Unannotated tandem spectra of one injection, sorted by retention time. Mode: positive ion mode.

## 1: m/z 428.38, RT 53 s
128.831	18
141.187	9
252.147	12
269.103	100
270.029	63
286.787	18
287.965	4
294.870	5
295.700	9
302.262	17
322.074	17
340.025	6
381.813	8
386.946	21
391.862	6
399.938	31
411.115	17

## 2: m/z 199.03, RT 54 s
66.975	8
68.891	33
71.947	9
79.028	14
80.920	36
82.963	59
84.078	10
86.039	11
92.976	26
95.032	27
96.974	65
100.000	24
107.092	38
108.930	8
110.979	31
113.944	16
121.014	40
125.014	10
139.164	8
157.967	100
163.086	12
181.017	29

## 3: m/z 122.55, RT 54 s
80.978	14
82.061	8
93.112	5
93.873	9
94.964	18
95.866	8
103.911	100
111.883	11

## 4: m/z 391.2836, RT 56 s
149.047	100
149.935	42
167.078	17
168.076	17
261.270	9
278.975	23
279.937	36
302.950	6

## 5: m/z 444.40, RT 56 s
273.147	12
309.276	7
380.854	33
399.281	7
402.885	53
403.750	11
408.781	17
427.213	100

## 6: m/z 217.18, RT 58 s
98.876	12
111.073	23
127.130	30
128.925	12
155.002	39
156.978	32
160.948	5
164.082	7
171.116	34
172.061	8
173.120	51
175.010	25
175.957	40
178.782	4
184.903	22
199.041	100
204.836	6

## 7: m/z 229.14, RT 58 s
128.911	31
140.967	6
146.939	35
150.987	5
183.217	6
187.850	20
193.055	8
210.973	100

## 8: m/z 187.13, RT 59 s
80.978	12
87.977	38
94.988	13
96.869	69
104.980	14
113.868	6
114.867	88
124.861	71
126.941	27
130.043	10
130.995	17
136.939	22
141.043	16
143.011	100
143.892	5
145.035	8
150.936	13
155.050	39
158.884	18
165.965	8
168.995	71
169.962	15

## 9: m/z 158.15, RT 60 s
101.986	16
106.845	28
116.896	100
139.962	5

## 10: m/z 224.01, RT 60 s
92.984	6
164.919	29
177.026	71
178.077	61
182.019	5
182.905	100
194.098	5
202.993	4
205.060	7
206.175	4
207.097	16

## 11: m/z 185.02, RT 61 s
111.015	6
122.910	6
140.123	11
140.964	45
143.030	6
143.839	100
149.022	24
152.944	9
163.879	13
167.015	71
168.005	18
185.020	5

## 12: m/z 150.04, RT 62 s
87.961	7
104.029	10
121.936	10
123.162	4
128.901	31
131.849	100
132.880	4

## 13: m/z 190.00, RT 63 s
89.880	6
123.019	9
129.118	7
130.167	4
136.931	7
143.899	32
145.943	52
148.097	14
148.945	100
157.999	22
162.005	7
163.156	5
169.000	7
171.007	7
172.017	58
173.009	61
180.931	16

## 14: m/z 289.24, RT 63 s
144.837	19
151.144	8
155.125	11
156.006	5
164.062	5
170.937	5
189.060	13
195.196	4
211.085	6
221.123	5
223.163	8
228.956	16
231.782	5
235.156	5
242.878	52
244.787	7
247.141	15
247.832	61
261.035	40
267.706	4
270.918	100

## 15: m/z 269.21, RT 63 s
149.149	5
155.019	24
222.930	22
225.193	5
228.075	23
233.204	12
251.032	100

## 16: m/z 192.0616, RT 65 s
119.015	38
135.939	5
145.024	4
145.984	26
149.929	38
150.917	100
156.102	17
157.005	5
163.880	10
165.045	6
168.913	5
171.130	13
174.041	35

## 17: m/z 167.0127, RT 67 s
111.062	20
124.925	11
127.017	6
127.877	100
142.046	6
148.186	15
151.143	6
152.040	7
159.948	11

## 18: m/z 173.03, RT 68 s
56.987	4
84.999	7
116.956	7
125.995	9
127.937	71
129.046	5
130.015	17
131.093	8
131.892	55
142.976	4
145.899	7
150.892	5
152.995	34
154.017	10
156.090	33
157.131	49
161.889	18
164.813	100

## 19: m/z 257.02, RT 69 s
181.050	4
210.947	12
214.996	61
215.911	100
228.974	9
232.984	10
235.923	28
237.866	5
238.949	22
244.905	14
248.048	8

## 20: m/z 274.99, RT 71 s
195.911	8
214.978	6
229.138	10
230.145	4
230.921	13
232.881	51
233.914	100
247.002	12
249.109	6
250.964	10
251.955	19
254.077	14
255.027	8
256.962	20
262.940	17
265.065	10
265.839	18

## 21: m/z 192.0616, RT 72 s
152.900	100
170.905	5
172.964	20
175.928	4

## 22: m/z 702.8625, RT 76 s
362.747	5
430.813	49
498.741	13
566.717	100
634.608	39

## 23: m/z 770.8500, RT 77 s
430.818	13
498.718	30
566.687	29
634.505	100
702.526	78

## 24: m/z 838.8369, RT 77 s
430.721	9
566.672	25
634.645	19
702.573	100
770.504	42

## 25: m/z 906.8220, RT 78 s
430.812	6
498.713	9
566.675	14
634.635	37
702.506	50
770.500	100
838.493	44

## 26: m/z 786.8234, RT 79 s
378.684	4
446.737	12
514.665	35
566.717	8
582.657	26
634.694	6
650.611	100
702.639	12
718.553	73

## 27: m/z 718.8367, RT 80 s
378.757	5
446.693	46
514.703	14
566.835	6
582.639	100
634.630	7
650.558	35

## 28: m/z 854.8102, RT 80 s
446.732	11
514.716	5
582.634	33
634.666	8
650.499	21
702.660	11
718.557	100
770.593	5
786.543	44

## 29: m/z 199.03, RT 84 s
68.903	5
80.921	6
82.943	10
92.963	5
95.046	4
96.982	8
107.027	7
111.034	5
120.985	6
157.946	100

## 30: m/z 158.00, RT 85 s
106.938	26
116.837	100

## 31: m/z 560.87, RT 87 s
288.853	11
304.099	5
356.839	11
423.698	8
424.772	100
492.679	32
497.075	9
514.679	12
542.316	15
543.098	13

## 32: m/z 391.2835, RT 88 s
148.947	100
149.903	52
166.971	16
167.973	11
266.055	6
278.912	10
279.858	35
359.110	4
373.863	4

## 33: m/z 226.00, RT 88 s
166.064	8
170.136	4
184.918	15
207.910	100
209.224	6
216.781	5

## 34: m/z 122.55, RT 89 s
94.924	17
100.125	7
101.963	32
103.850	100
113.111	13

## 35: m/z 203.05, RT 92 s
98.995	4
116.060	20
127.076	5
129.128	10
130.945	9
143.081	7
150.108	9
156.987	8
161.888	12
171.192	33
172.109	4
175.070	15
185.009	100
186.098	11
194.060	20

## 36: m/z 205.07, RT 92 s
90.954	4
118.066	8
120.057	7
136.133	13
144.975	34
147.095	27
149.072	8
159.063	18
164.190	11
175.026	6
177.087	15
177.859	8
178.907	5
181.958	7
185.112	8
186.886	100
195.858	13

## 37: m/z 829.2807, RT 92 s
324.979	21
413.376	5
485.814	19
648.863	26
669.209	7
692.668	11
701.342	20
715.163	14
760.798	7
765.613	11
809.046	8
810.996	100
811.618	13

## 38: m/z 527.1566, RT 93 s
203.049	7
346.988	25
365.036	33
437.057	100
438.130	16
467.163	10
480.875	5
509.096	64
510.204	10

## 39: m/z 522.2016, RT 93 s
324.945	100
342.831	5
441.090	9
464.511	4
475.956	4
485.566	4
486.517	86
487.059	59
504.302	25
504.885	39
505.736	5

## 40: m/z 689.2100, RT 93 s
347.101	4
365.087	15
509.049	30
510.350	8
527.057	33
569.172	40
599.154	55
600.327	4
629.151	100
630.240	12
670.769	5
671.370	27

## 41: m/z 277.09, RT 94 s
115.002	31
177.222	15
184.934	97
196.034	24
200.921	21
209.034	18
211.115	18
219.029	20
230.923	87
231.900	11
235.143	73
235.996	29
241.229	14
244.101	23
249.035	48
250.725	16
258.324	30
258.923	93
259.768	40
260.315	18
267.844	54
277.088	100

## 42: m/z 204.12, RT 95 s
59.942	16
84.921	100
144.081	6
144.886	98

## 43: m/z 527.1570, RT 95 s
203.004	12
347.080	33
348.068	11
365.144	24
366.086	19
437.107	91
438.090	56
439.084	13
467.091	6
468.012	8
509.146	95
510.163	100
511.197	18

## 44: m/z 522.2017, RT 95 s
271.881	4
324.868	22
325.858	40
342.796	5
434.981	5
476.279	7
486.953	21
487.756	100
504.875	16
505.692	21
514.929	8

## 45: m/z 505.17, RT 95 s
244.995	7
250.077	11
284.224	8
287.258	7
325.087	27
347.669	5
351.370	4
357.412	5
368.698	6
400.101	5
401.090	6
413.244	5
415.949	9
441.339	7
445.242	9
458.944	25
460.292	25
461.071	8
473.313	6
486.306	28
487.091	100

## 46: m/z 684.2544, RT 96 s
252.883	6
288.885	8
325.033	100
486.466	96
487.041	13
522.099	7
612.811	5
616.298	5
623.983	9
630.851	8
635.450	6
636.255	5
638.084	6
648.417	7
648.994	12
665.641	14
666.230	20
666.743	42
667.276	5
669.423	6

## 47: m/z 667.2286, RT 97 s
325.264	55
364.984	52
414.167	4
430.240	60
465.692	15
481.038	11
485.167	26
486.113	17
487.227	32
504.417	4
505.080	82
527.398	22
530.766	39
537.917	59
543.199	28
570.917	5
578.198	23
602.871	9
613.824	64
648.971	100
649.515	89

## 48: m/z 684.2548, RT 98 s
271.915	8
324.783	49
325.983	32
352.881	13
486.658	49
487.651	32
527.201	26
605.493	7
614.488	6
621.366	4
639.159	5
648.664	31
649.619	58
650.298	7
665.279	5
666.668	47
667.635	100

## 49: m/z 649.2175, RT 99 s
271.066	17
324.943	100
333.873	5
345.289	5
385.329	13
396.672	32
423.018	16
486.789	53
494.892	15
497.732	12
501.465	12
529.160	6
558.848	9
559.921	16
568.370	21
604.118	6
613.445	10
628.671	6
630.284	23
631.189	13
632.582	6
639.659	7

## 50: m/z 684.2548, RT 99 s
263.238	7
272.102	8
344.092	6
353.132	100
423.057	6
434.019	5
585.036	17
587.216	4
596.083	14
605.200	12
677.191	31
677.708	10

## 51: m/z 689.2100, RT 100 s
348.133	4
349.090	18
365.146	35
366.043	27
367.066	11
509.223	23
510.101	54
511.126	41
527.142	14
528.111	34
529.147	18
599.259	21
600.154	100
601.189	44
630.215	14
631.107	5
672.167	97
673.118	71

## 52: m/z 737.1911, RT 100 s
321.658	6
357.144	4
402.100	7
402.971	39
590.471	6
617.314	9
648.188	5
673.317	16
690.992	100

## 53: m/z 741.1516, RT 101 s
423.024	14
543.080	33
585.124	100
704.978	84

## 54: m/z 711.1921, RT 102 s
289.072	7
349.091	7
368.230	5
387.168	8
528.229	9
529.319	13
531.146	9
548.786	11
549.395	8
566.620	5
578.346	6
673.132	26
690.978	100
693.237	19

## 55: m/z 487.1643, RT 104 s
163.049	32
200.039	37
243.031	11
257.301	26
258.942	9
260.948	12
270.309	32
325.038	59
326.010	100
337.201	13
342.267	27
343.317	28
354.991	14
358.341	17
359.221	8
388.464	9
399.292	9
426.087	22
469.470	86
470.271	68
471.271	65
479.123	45

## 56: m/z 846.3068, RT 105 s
324.117	15
325.083	6
486.787	100
571.446	21
648.419	54
810.793	31
829.074	39

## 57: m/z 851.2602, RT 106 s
365.162	10
509.112	9
525.113	4
527.060	45
671.225	47
689.132	25
761.148	100
791.130	7
833.178	32

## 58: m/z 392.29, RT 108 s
148.938	100
149.884	45
166.963	22
168.023	9
261.917	6
278.980	14
279.923	28

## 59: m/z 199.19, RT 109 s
72.009	13
73.995	10
82.906	22
83.902	14
85.990	8
93.987	12
96.041	8
96.998	28
97.968	16
99.935	9
107.014	7
108.005	7
111.022	27
121.062	10
121.988	15
129.155	9
153.064	7
157.035	18
157.892	100
163.036	20
181.024	84
182.181	16

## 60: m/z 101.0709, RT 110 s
59.916	100
82.942	84

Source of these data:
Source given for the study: sea water
Instrument: TSQ Vantage (Thermo Scientific)
Material: surface seawater
Setting: coastal bay, surface water
Method: reverse phase LC, TSQ Vantage SRM, ESI
Title: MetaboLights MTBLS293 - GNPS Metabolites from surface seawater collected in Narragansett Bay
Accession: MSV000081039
